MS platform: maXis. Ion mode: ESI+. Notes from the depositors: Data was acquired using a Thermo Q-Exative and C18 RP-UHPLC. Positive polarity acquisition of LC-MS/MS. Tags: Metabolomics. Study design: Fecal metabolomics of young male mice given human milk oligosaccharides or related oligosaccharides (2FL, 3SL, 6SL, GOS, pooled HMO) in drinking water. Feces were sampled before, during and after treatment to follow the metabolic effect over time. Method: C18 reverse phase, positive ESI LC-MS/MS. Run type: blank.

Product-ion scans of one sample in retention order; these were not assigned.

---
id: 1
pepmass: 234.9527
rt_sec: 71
ms2:
  234.955: 999
  198.931: 372
  216.941: 247
  200.948: 236
  124.017: 129
  202.081: 129
  219.941: 129
  182.924: 118
  134.944: 117
  217.101: 117
  192.999: 115
  232.938: 113
  145.023: 112
  174.980: 110

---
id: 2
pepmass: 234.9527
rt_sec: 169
ms2:
  234.953: 999
  199.932: 205
  180.922: 177
  216.940: 169
  171.062: 132
  187.132: 124
  134.944: 119
  200.915: 112
  127.061: 111
  194.067: 111
  134.921: 109
  174.905: 104
  217.106: 102
  81.974: 101

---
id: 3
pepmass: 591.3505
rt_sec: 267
ms2:
  278.192: 999
  279.195: 221
  233.134: 201
  234.138: 36
  117.072: 35
  191.087: 27
  105.073: 27
  91.058: 17
  280.198: 13
  205.104: 11
  155.087: 11
  179.088: 10

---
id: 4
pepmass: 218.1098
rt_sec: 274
ms2:
  203.088: 999
  202.080: 616
  215.086: 216
  200.069: 154
  216.089: 149
  199.047: 103
  218.110: 98
  179.966: 97
  84.993: 95
  116.002: 94
  148.097: 90
  190.086: 78
  191.082: 78
  194.949: 78

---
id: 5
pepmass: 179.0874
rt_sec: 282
ms2:
  179.085: 999
  152.063: 663
  177.070: 569
  104.052: 246
  159.974: 230
  174.971: 223
  126.936: 213
  154.948: 213
  152.956: 210
  170.971: 207
  128.063: 197
  176.056: 191
  162.871: 181
  134.945: 178

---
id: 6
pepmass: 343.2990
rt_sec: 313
ms2:
  240.233: 999
  241.238: 395
  329.887: 164
  240.265: 140
  281.902: 140
  295.800: 140
  248.948: 137
  250.923: 135
  123.124: 132
  240.200: 127
  264.975: 123
  299.893: 123
  97.097: 122
  269.923: 120

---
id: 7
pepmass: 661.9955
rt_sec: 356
ms2:
  135.082: 999
  209.120: 660
  493.258: 479
  129.102: 207
  123.049: 189
  494.253: 187
  173.095: 177
  374.706: 170
  495.264: 165
  210.120: 164
  429.354: 154
  382.376: 152
  614.852: 150
  280.139: 144

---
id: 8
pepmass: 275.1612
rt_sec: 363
ms2:
  191.087: 999
  218.110: 622
  233.133: 546
  117.071: 533
  179.087: 465
  203.087: 455
  205.103: 450
  178.079: 374
  105.072: 373
  91.057: 358
  204.096: 243
  155.089: 213
  129.071: 204
  141.072: 151

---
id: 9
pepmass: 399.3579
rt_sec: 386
ms2:
  296.295: 999
  379.313: 198
  297.301: 183
  311.191: 98
  350.863: 68
  347.205: 64
  357.154: 61
  164.935: 55
  302.892: 54
  329.905: 54
  284.937: 52
  299.905: 52
  380.319: 51
  300.014: 49

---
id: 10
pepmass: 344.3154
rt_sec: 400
ms2:
  283.264: 999
  106.088: 247
  273.885: 178
  284.273: 129
  297.298: 129
  299.903: 101
  149.136: 93
  151.080: 92
  230.928: 92
  297.347: 87
  151.028: 85
  82.960: 84
  139.889: 84
  291.939: 82

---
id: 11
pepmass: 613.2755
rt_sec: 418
ms2:
  335.126: 999
  301.144: 609
  337.109: 266
  336.129: 237
  339.283: 155
  390.848: 148
  334.009: 142
  298.137: 139
  399.855: 134
  245.155: 132
  97.070: 130
  411.821: 125
  181.120: 124
  95.088: 117

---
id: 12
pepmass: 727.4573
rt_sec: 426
ms2:
  727.460: 999
  447.846: 42
  466.802: 40
  460.309: 37
  519.787: 36
  609.879: 35
  143.117: 34
  217.126: 34
  311.102: 33
  642.338: 33
  512.476: 32
  629.884: 32
  663.085: 32
  465.089: 31

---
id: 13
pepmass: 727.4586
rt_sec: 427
ms2:
  727.461: 999
  152.061: 40
  579.246: 35
  660.742: 34
  342.057: 33
  724.313: 32
  604.730: 30
  396.847: 30
  521.356: 30
  580.908: 30
  641.348: 29
  186.084: 29
  311.165: 29
  437.191: 29

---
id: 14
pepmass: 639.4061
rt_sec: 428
ms2:
  639.407: 999
  339.218: 40
  418.342: 24
  243.120: 22
  163.026: 21
  199.100: 20
  455.870: 20
  126.063: 20
  391.345: 19
  235.268: 19
  449.336: 19
  364.172: 19
  340.844: 18
  553.294: 18

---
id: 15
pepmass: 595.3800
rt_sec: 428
ms2:
  595.381: 999
  184.115: 29
  509.273: 28
  171.068: 26
  339.222: 22
  266.883: 21
  290.124: 19
  510.254: 19
  412.853: 19
  183.100: 18
  262.099: 18
  297.237: 18
  84.048: 17
  331.173: 17

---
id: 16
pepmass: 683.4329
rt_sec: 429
ms2:
  683.433: 999
  452.515: 94
  462.982: 48
  218.937: 44
  315.184: 40
  217.082: 38
  438.671: 38
  531.147: 38
  502.992: 37
  302.152: 35
  357.229: 35
  408.309: 35
  416.967: 34
  618.114: 34

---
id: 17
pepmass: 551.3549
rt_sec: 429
ms2:
  551.354: 999
  465.243: 41
  127.039: 34
  301.144: 26
  171.062: 26
  188.061: 26
  86.014: 22
  443.816: 20
  245.157: 19
  359.856: 17
  425.224: 17
  255.066: 17
  377.872: 16
  371.220: 16

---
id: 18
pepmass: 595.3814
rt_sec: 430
ms2:
  595.381: 999
  321.224: 42
  313.207: 40
  171.061: 40
  129.106: 35
  111.048: 34
  130.087: 33
  275.242: 33
  347.152: 33
  345.377: 31
  413.868: 31
  299.903: 30
  509.265: 29
  527.214: 29

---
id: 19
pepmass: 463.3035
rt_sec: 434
ms2:
  463.303: 999
  187.002: 123
  394.368: 115
  172.989: 112
  367.378: 105
  320.869: 102
  158.978: 101
  206.998: 101
  403.173: 99
  224.887: 97
  361.239: 97
  336.816: 96
  450.227: 96
  328.845: 94

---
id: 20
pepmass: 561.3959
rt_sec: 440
ms2:
  561.395: 999
  383.313: 100
  160.065: 91
  308.923: 91
  157.986: 89
  517.193: 86
  383.267: 85
  454.824: 85
  397.152: 83
  302.882: 81
  325.027: 81
  499.108: 79
  263.969: 78
  349.877: 77

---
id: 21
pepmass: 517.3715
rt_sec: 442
ms2:
  517.369: 999
  350.863: 101
  339.230: 85
  423.042: 76
  354.870: 75
  315.253: 73
  316.192: 72
  388.911: 70
  262.927: 69
  345.246: 69
  274.900: 68
  499.210: 64
  209.056: 63
  341.002: 62

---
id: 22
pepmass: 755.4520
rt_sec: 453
ms2:
  755.457: 999
  231.086: 240
  286.144: 225
  483.287: 207
  201.129: 192
  229.118: 175
  523.336: 146
  228.177: 124
  474.166: 122
  413.181: 118
  679.737: 118
  183.115: 116
  216.091: 116
  325.127: 116

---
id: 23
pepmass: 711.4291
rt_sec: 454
ms2:
  711.428: 999
  625.328: 102
  303.904: 93
  685.680: 88
  105.074: 85
  362.866: 85
  647.766: 82
  436.161: 81
  276.974: 78
  158.960: 75
  301.179: 75
  443.972: 75
  482.803: 75
  630.763: 75

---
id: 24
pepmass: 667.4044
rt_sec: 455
ms2:
  667.405: 999
  365.128: 99
  322.217: 89
  135.007: 80
  177.145: 72
  512.669: 71
  263.979: 70
  341.229: 70
  467.133: 70
  301.838: 67
  361.227: 65
  399.028: 65
  323.170: 63
  315.080: 62

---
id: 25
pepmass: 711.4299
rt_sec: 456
ms2:
  711.427: 999
  224.908: 145
  305.194: 143
  207.058: 138
  156.101: 134
  471.266: 130
  364.864: 128
  555.942: 125
  610.380: 125
  708.498: 121
  483.790: 119
  484.853: 119
  550.793: 119
  304.906: 117

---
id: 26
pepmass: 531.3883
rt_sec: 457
ms2:
  531.387: 999
  250.191: 157
  242.940: 120
  432.825: 119
  232.808: 112
  462.850: 112
  469.361: 112
  274.290: 106
  195.024: 103
  132.996: 101
  337.204: 101
  133.085: 99
  304.843: 98
  273.133: 96

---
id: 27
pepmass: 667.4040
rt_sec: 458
ms2:
  667.404: 999
  664.477: 228
  665.446: 202
  627.890: 142
  385.215: 136
  532.807: 131
  656.171: 127
  569.750: 121
  488.805: 120
  549.758: 118
  294.980: 116
  337.104: 116
  534.796: 116
  349.277: 114

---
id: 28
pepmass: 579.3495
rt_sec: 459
ms2:
  579.350: 999
  301.143: 160
  278.192: 96
  325.222: 92
  155.069: 66
  164.933: 65
  330.378: 64
  158.171: 63
  295.207: 63
  340.841: 63
  272.132: 62
  347.031: 62
  528.832: 62
  219.082: 60

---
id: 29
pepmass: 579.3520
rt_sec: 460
ms2:
  579.351: 999
  301.142: 170
  576.426: 98
  325.145: 82
  311.256: 70
  423.009: 67
  175.040: 66
  243.092: 65
  129.103: 63
  188.956: 63
  273.103: 61
  307.260: 61
  559.759: 61
  576.275: 61

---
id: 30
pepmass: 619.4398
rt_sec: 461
ms2:
  619.443: 999
  540.005: 245
  477.987: 192
  393.967: 128
  331.969: 120
  84.972: 107
  354.943: 107
  415.983: 106
  391.979: 102
  455.983: 95
  269.942: 92
  245.064: 91
  443.658: 91
  359.868: 89

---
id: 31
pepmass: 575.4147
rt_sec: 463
ms2:
  575.414: 999
  303.186: 590
  285.176: 472
  267.165: 315
  301.139: 233
  347.197: 144
  492.129: 123
  223.925: 121
  269.727: 121
  495.363: 118
  338.891: 115
  104.052: 113
  304.263: 111
  281.102: 110

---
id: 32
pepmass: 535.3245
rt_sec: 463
ms2:
  535.323: 999
  285.175: 577
  532.387: 501
  303.186: 381
  268.162: 179
  267.165: 153
  321.198: 146
  303.225: 145
  253.219: 125
  414.755: 123
  240.878: 117
  394.814: 117
  184.950: 115
  440.807: 113

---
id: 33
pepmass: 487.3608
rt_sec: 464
ms2:
  487.360: 999
  301.132: 134
  174.052: 99
  135.125: 93
  324.236: 93
  262.904: 85
  219.067: 78
  225.110: 78
  133.101: 76
  222.912: 72
  385.848: 72
  240.921: 71
  328.235: 69
  279.989: 68

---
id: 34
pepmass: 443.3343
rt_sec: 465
ms2:
  443.334: 999
  143.088: 119
  205.798: 90
  221.143: 89
  144.158: 86
  329.093: 85
  273.251: 80
  356.223: 80
  429.972: 80
  157.046: 78
  343.205: 77
  426.213: 77
  321.121: 76
  357.410: 76

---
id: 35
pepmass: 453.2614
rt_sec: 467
ms2:
  453.260: 999
  330.389: 126
  339.221: 126
  350.732: 122
  348.217: 115
  311.091: 112
  217.921: 108
  295.190: 107
  315.179: 107
  141.020: 105
  267.170: 105
  446.904: 105
  196.024: 102
  294.894: 102

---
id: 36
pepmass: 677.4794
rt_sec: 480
ms2:
  677.482: 999
  390.281: 101
  351.156: 94
  240.922: 92
  347.312: 82
  317.931: 81
  487.768: 81
  360.068: 80
  363.191: 78
  577.125: 78
  162.947: 77
  284.991: 75
  621.709: 75
  332.224: 73

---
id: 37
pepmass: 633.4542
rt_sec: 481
ms2:
  633.453: 999
  301.141: 133
  327.229: 117
  226.953: 108
  356.290: 98
  328.237: 89
  225.101: 86
  222.909: 85
  280.831: 85
  137.012: 83
  80.949: 78
  313.202: 78
  357.240: 77
  350.301: 76

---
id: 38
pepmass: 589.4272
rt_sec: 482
ms2:
  589.429: 999
  177.018: 73
  164.147: 72
  308.202: 68
  402.837: 66
  341.260: 65
  255.197: 62
  499.730: 62
  419.195: 61
  318.920: 60
  319.265: 59
  555.187: 59
  301.154: 55
  326.064: 55

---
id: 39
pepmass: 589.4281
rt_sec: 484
ms2:
  589.426: 999
  319.263: 151
  291.226: 120
  315.196: 120
  303.190: 117
  362.862: 111
  587.404: 111
  204.062: 97
  327.231: 97
  154.973: 95
  322.245: 95
  311.298: 94
  282.255: 92
  534.465: 92

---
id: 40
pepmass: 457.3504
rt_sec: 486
ms2:
  457.349: 999
  311.059: 47
  226.179: 46
  405.270: 46
  455.670: 45
  286.062: 44
  398.840: 44
  235.176: 43
  338.839: 43
  265.048: 42
  351.235: 42
  398.205: 42
  200.196: 41
  417.205: 41

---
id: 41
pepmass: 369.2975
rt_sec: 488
ms2:
  369.297: 999
  327.232: 336
  328.236: 128
  148.051: 84
  345.237: 78
  167.992: 75
  277.195: 73
  361.242: 66
  199.011: 63
  95.086: 60
  332.781: 60
  195.073: 59
  197.061: 59
  324.324: 59

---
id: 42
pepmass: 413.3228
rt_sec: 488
ms2:
  413.324: 999
  159.075: 91
  171.080: 91
  278.901: 84
  208.241: 82
  367.312: 82
  99.066: 81
  140.070: 80
  161.065: 77
  227.113: 77
  243.058: 77
  369.178: 77
  171.182: 75
  132.986: 74

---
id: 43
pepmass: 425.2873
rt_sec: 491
ms2:
  425.285: 999
  324.321: 155
  222.910: 144
  80.958: 138
  161.130: 128
  382.294: 112
  270.926: 105
  385.917: 105
  200.928: 97
  339.216: 97
  382.247: 97
  328.231: 95
  178.935: 92
  186.016: 92

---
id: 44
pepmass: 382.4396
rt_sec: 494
ms2:
  382.441: 999
  214.255: 120
  215.255: 62
  327.281: 56
  311.105: 55
  245.086: 52
  160.120: 44
  316.199: 43
  224.145: 41
  91.057: 40
  191.181: 40
  243.765: 40
  339.191: 40
  199.965: 39

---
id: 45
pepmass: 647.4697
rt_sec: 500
ms2:
  647.469: 999
  485.251: 86
  327.228: 82
  431.804: 80
  432.763: 79
  645.677: 73
  338.873: 65
  369.189: 64
  301.152: 62
  345.204: 62
  645.450: 61
  236.975: 60
  342.266: 59
  515.233: 59

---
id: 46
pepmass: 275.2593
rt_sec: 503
ms2:
  191.087: 999
  218.112: 609
  205.104: 478
  117.072: 474
  233.134: 473
  203.087: 353
  204.096: 340
  129.071: 333
  179.087: 332
  91.057: 248
  178.079: 242
  217.104: 238
  155.088: 237
  105.072: 231

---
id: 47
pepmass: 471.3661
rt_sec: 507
ms2:
  471.366: 999
  132.990: 77
  369.101: 65
  424.093: 64
  326.149: 61
  217.182: 58
  222.905: 58
  327.188: 57
  346.246: 57
  469.416: 57
  224.904: 54
  356.958: 54
  234.122: 52
  213.059: 50

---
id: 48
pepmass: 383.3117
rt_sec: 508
ms2:
  383.315: 999
  149.131: 155
  381.268: 149
  123.042: 135
  315.189: 127
  215.051: 126
  331.211: 112
  265.165: 109
  97.107: 101
  130.161: 101
  153.132: 101
  274.142: 100
  112.041: 98
  165.093: 97

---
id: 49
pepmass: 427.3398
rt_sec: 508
ms2:
  427.339: 999
  220.939: 101
  386.249: 74
  404.310: 74
  371.093: 59
  425.194: 56
  107.047: 55
  149.034: 55
  136.061: 54
  277.168: 54
  341.196: 53
  251.211: 52
  109.102: 51
  158.965: 51

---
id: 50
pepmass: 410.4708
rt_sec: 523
ms2:
  410.471: 999
  242.283: 158
  356.237: 49
  107.091: 45
  408.486: 45
  134.031: 42
  145.047: 42
  408.305: 42
  215.254: 41
  368.822: 41
  339.806: 40
  244.886: 39
  222.907: 38
  174.997: 38

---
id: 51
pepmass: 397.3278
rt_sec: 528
ms2:
  397.329: 999
  395.284: 163
  206.127: 155
  237.134: 151
  159.002: 142
  242.054: 140
  107.062: 134
  157.105: 132
  150.106: 130
  173.012: 130
  269.194: 128
  395.214: 128
  339.311: 126
  353.268: 124

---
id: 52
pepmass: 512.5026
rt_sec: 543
ms2:
  512.501: 999
  283.264: 980
  256.264: 879
  257.268: 230
  284.268: 201
  228.234: 194
  311.297: 132
  88.077: 116
  285.266: 102
  229.272: 95
  494.517: 94
  274.276: 89
  284.330: 88
  255.229: 83

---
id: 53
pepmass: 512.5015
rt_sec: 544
ms2:
  256.266: 999
  283.263: 908
  512.504: 822
  284.266: 333
  274.274: 320
  88.079: 204
  228.234: 185
  102.090: 180
  283.300: 177
  258.273: 160
  311.290: 155
  101.078: 135
  164.991: 116
  305.204: 103

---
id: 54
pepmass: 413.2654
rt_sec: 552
ms2:
  413.263: 999
  301.139: 829
  410.481: 220
  189.016: 204
  303.151: 152
  327.226: 138
  105.072: 126
  411.473: 117
  189.040: 116
  107.088: 114
  411.304: 106
  107.051: 105
  140.013: 102
  145.021: 100

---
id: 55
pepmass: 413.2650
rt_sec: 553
ms2:
  413.264: 999
  301.141: 829
  189.017: 534
  410.462: 256
  113.059: 174
  273.072: 165
  300.888: 165
  171.010: 153
  355.205: 153
  217.078: 144
  244.140: 137
  271.072: 135
  411.465: 135
  218.108: 132

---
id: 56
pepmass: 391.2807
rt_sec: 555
ms2:
  149.024: 999
  389.252: 615
  121.026: 254
  281.165: 187
  389.344: 187
  159.095: 155
  215.955: 153
  134.020: 137
  202.899: 137
  265.177: 133
  277.118: 130
  65.064: 128
  271.020: 126
  283.123: 126

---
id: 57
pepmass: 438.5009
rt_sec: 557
ms2:
  438.503: 999
  270.313: 104
  214.249: 102
  242.281: 99
  184.892: 93
  436.340: 78
  228.111: 72
  199.114: 71
  271.312: 71
  190.999: 70
  165.080: 69
  269.041: 67
  293.091: 67
  197.016: 64

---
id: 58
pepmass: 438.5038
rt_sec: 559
ms2:
  438.503: 999
  185.885: 108
  321.010: 105
  214.257: 104
  233.080: 101
  430.193: 98
  436.309: 93
  319.392: 92
  436.280: 90
  184.895: 89
  146.105: 85
  166.986: 85
  249.110: 83
  303.121: 83

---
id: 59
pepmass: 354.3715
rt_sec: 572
ms2:
  354.372: 999
  284.295: 354
  285.303: 173
  158.154: 150
  312.329: 106
  97.106: 102
  148.087: 100
  285.148: 98
  221.004: 96
  286.307: 95
  269.203: 92
  110.107: 91
  157.100: 91
  138.844: 88

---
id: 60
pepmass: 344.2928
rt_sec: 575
ms2:
  344.294: 999
  328.263: 178
  329.265: 88
  301.278: 85
  106.066: 79
  189.130: 77
  165.131: 74
  239.088: 73
  180.131: 72
  107.056: 70
  314.243: 68
  140.916: 67
  163.071: 66
  283.281: 66

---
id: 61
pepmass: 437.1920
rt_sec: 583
ms2:
  437.191: 999
  184.891: 412
  107.968: 304
  435.278: 214
  435.313: 201
  132.993: 193
  87.059: 182
  394.385: 177
  135.119: 174
  221.012: 174
  376.245: 169
  251.093: 166
  392.260: 161
  191.144: 153

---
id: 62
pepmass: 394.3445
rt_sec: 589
ms2:
  394.345: 999
  134.098: 142
  323.261: 48
  322.254: 36
  324.269: 20
  135.102: 18
  206.118: 13
  355.251: 12
  336.277: 11
  158.959: 11
  133.089: 10
  379.311: 10
  257.758: 9
  106.067: 8

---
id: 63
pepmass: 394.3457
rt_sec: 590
ms2:
  394.346: 999
  134.098: 216
  323.260: 43
  322.252: 32
  135.101: 23
  106.066: 9
  324.261: 8
  355.250: 8
  313.201: 6
  133.092: 6
  206.116: 5

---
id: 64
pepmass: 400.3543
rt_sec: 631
ms2:
  400.355: 999
  309.178: 173
  380.312: 113
  233.075: 103
  172.142: 98
  191.103: 84
  355.189: 84
  284.256: 82
  344.225: 76
  369.190: 76
  396.109: 75
  116.071: 74
  186.998: 74
  190.899: 73

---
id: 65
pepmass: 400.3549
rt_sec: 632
ms2:
  400.354: 999
  355.177: 187
  233.139: 156
  163.002: 152
  357.202: 150
  206.113: 136
  355.205: 125
  90.980: 123
  287.147: 123
  273.170: 120
  140.173: 118
  339.193: 118
  221.153: 116
  331.145: 114

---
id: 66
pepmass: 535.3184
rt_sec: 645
ms2:
  535.318: 999
  162.998: 255
  343.219: 179
  533.309: 145
  343.249: 140
  284.300: 131
  252.881: 129
  533.366: 129
  344.228: 128
  95.087: 121
  197.023: 119
  257.017: 119
  141.054: 116
  391.821: 116

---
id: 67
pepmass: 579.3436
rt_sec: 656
ms2:
  579.337: 999
  327.225: 319
  163.148: 139
  373.237: 139
  310.137: 137
  289.133: 135
  328.227: 120
  533.111: 120
  264.919: 112
  443.132: 111
  117.075: 109
  374.220: 103
  469.164: 103
  296.165: 101

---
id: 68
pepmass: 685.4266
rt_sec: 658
ms2:
  685.422: 999
  497.258: 110
  215.078: 101
  276.993: 91
  383.180: 86
  283.077: 85
  204.068: 82
  309.308: 82
  271.145: 81
  186.019: 73
  231.097: 72
  315.186: 72
  343.212: 72
  280.994: 71

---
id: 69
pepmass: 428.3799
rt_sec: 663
ms2:
  428.379: 999
  227.025: 60
  400.252: 52
  226.956: 51
  90.978: 50
  196.012: 50
  244.176: 50
  339.200: 50
  313.175: 49
  191.027: 48
  187.986: 48
  413.363: 47
  210.236: 46
  359.213: 46

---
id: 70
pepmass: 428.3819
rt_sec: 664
ms2:
  428.383: 999
  158.964: 192
  176.974: 110
  221.004: 108
  90.973: 105
  426.280: 99
  408.203: 97
  233.074: 95
  426.136: 95
  120.990: 94
  334.691: 92
  315.186: 91
  398.335: 91
  139.077: 89

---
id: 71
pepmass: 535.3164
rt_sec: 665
ms2:
  535.314: 999
  162.997: 283
  190.901: 168
  315.185: 155
  111.046: 142
  135.003: 133
  132.984: 126
  313.025: 124
  502.018: 124
  231.057: 122
  532.377: 120
  153.992: 118
  482.856: 118
  204.057: 109

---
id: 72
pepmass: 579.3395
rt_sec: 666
ms2:
  579.343: 999
  373.229: 151
  88.079: 133
  158.968: 115
  252.880: 115
  351.215: 113
  213.068: 111
  273.092: 109
  395.215: 108
  120.987: 106
  236.926: 106
  440.124: 106
  278.180: 104
  269.014: 102

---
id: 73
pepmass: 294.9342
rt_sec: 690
ms2:
  115.963: 999
  117.959: 582
  247.963: 155
  90.981: 123
  116.971: 120
  237.124: 112
  110.059: 110
  128.137: 105
  133.981: 102
  116.006: 100
  172.082: 100
  230.954: 99
  135.930: 97
  119.950: 95

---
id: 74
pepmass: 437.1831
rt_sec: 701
ms2:
  437.183: 999
  327.220: 319
  325.208: 166
  158.964: 164
  273.123: 159
  90.981: 157
  178.084: 151
  186.218: 146
  323.198: 146
  303.107: 140
  255.058: 138
  316.182: 134
  213.078: 131
  159.993: 129

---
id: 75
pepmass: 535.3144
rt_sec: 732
ms2:
  535.313: 999
  327.109: 159
  94.071: 147
  226.004: 147
  165.052: 141
  329.208: 139
  278.127: 131
  355.992: 131
  153.011: 128
  237.083: 124
  158.967: 120
  167.968: 118
  185.002: 118
  209.866: 118

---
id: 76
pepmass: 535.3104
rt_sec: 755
ms2:
  535.314: 999
  162.996: 225
  301.204: 147
  532.374: 137
  203.121: 123
  343.214: 123
  275.130: 119
  213.009: 116
  241.156: 112
  425.123: 111
  278.089: 107
  90.977: 105
  325.151: 105
  401.340: 105

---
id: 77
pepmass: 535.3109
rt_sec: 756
ms2:
  535.313: 999
  315.181: 213
  301.203: 142
  158.968: 137
  203.082: 128
  443.805: 128
  155.040: 120
  431.454: 118
  302.200: 117
  90.983: 115
  533.340: 115
  396.148: 113
  533.251: 111
  162.999: 109

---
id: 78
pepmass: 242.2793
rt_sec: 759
ms2:
  142.156: 999
  242.281: 796
  186.215: 581
  100.111: 312
  130.157: 234
  184.200: 163
  120.076: 123
  218.253: 121
  124.967: 111
  187.214: 111
  196.975: 106
  228.890: 97
  104.929: 95
  116.975: 95

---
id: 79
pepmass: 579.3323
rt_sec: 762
ms2:
  579.334: 999
  278.178: 261
  255.053: 222
  327.214: 175
  116.882: 145
  443.139: 132
  136.065: 120
  170.969: 117
  279.199: 113
  271.030: 111
  334.159: 111
  342.963: 111
  356.150: 111
  173.023: 109

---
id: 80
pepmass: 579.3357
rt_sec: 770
ms2:
  579.335: 999
  327.219: 230
  328.220: 151
  440.147: 144
  291.092: 135
  454.216: 130
  125.022: 121
  143.006: 119
  146.907: 117
  246.076: 117
  533.335: 115
  164.992: 113
  213.004: 113
  417.203: 112

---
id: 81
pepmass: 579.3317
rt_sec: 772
ms2:
  579.333: 999
  327.217: 221
  278.184: 172
  195.101: 126
  166.969: 116
  162.098: 109
  90.976: 105
  217.006: 105
  218.079: 105
  518.114: 105
  140.047: 104
  255.056: 104
  214.011: 99
  396.079: 99

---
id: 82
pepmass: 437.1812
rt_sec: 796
ms2:
  437.182: 999
  327.213: 169
  325.200: 150
  170.992: 102
  435.320: 100
  173.987: 99
  184.976: 97
  278.201: 95
  140.116: 93
  161.990: 92
  255.053: 92
  435.123: 89
  259.088: 84
  267.061: 84

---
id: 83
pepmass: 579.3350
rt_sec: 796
ms2:
  579.331: 999
  327.220: 248
  140.085: 166
  174.029: 130
  244.068: 126
  439.088: 126
  577.314: 118
  445.258: 112
  576.399: 110
  577.164: 110
  71.954: 108
  291.218: 108
  453.187: 108
  340.952: 106

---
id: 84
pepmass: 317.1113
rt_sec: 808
ms2:
  317.110: 999
  135.925: 345
  133.929: 255
  120.961: 149
  241.188: 149
  108.057: 147
  265.987: 137
  269.871: 132
  144.966: 122
  151.934: 120
  274.147: 120
  148.976: 114
  218.155: 111
  239.103: 111

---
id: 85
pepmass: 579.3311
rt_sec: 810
ms2:
  579.335: 999
  345.194: 200
  327.217: 144
  191.090: 132
  273.181: 130
  577.328: 128
  248.044: 123
  90.978: 119
  191.066: 119
  343.221: 117
  377.224: 117
  278.201: 113
  443.138: 111
  175.029: 110

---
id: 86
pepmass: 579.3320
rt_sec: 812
ms2:
  579.333: 999
  373.222: 244
  278.184: 140
  327.219: 124
  90.978: 120
  255.050: 108
  202.079: 102
  294.938: 101
  397.180: 101
  163.001: 99
  535.719: 98
  576.313: 93
  174.995: 89
  265.171: 89

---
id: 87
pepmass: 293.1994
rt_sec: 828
ms2:
  115.962: 999
  117.957: 549
  211.941: 178
  196.976: 139
  133.976: 114
  90.976: 107
  122.959: 106
  79.055: 103
  205.002: 103
  229.955: 103
  208.952: 98
  158.964: 95
  119.953: 93
  138.059: 93

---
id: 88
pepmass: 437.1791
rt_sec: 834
ms2:
  437.179: 999
  255.055: 202
  435.308: 193
  278.179: 110
  206.014: 103
  184.977: 101
  375.175: 100
  139.079: 98
  158.958: 98
  413.324: 98
  350.054: 96
  156.981: 95
  226.100: 89
  256.052: 86

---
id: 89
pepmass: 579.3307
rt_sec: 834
ms2:
  579.328: 999
  327.215: 352
  243.080: 220
  373.215: 217
  263.121: 130
  90.974: 117
  278.190: 117
  299.095: 112
  515.026: 112
  158.957: 110
  323.055: 108
  269.110: 107
  213.107: 105
  147.003: 101

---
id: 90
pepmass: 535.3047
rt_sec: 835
ms2:
  535.303: 999
  278.182: 180
  329.197: 115
  169.047: 110
  273.057: 106
  347.952: 103
  371.204: 103
  190.041: 101
  299.140: 98
  140.961: 97
  90.976: 95
  214.002: 95
  400.779: 91
  193.005: 89

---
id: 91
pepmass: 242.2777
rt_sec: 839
ms2:
  142.158: 999
  100.110: 695
  242.277: 648
  186.219: 622
  184.202: 341
  143.158: 221
  130.158: 115
  101.112: 80
  80.068: 78
  187.222: 72
  183.921: 70
  144.166: 69
  115.960: 65
  128.140: 61
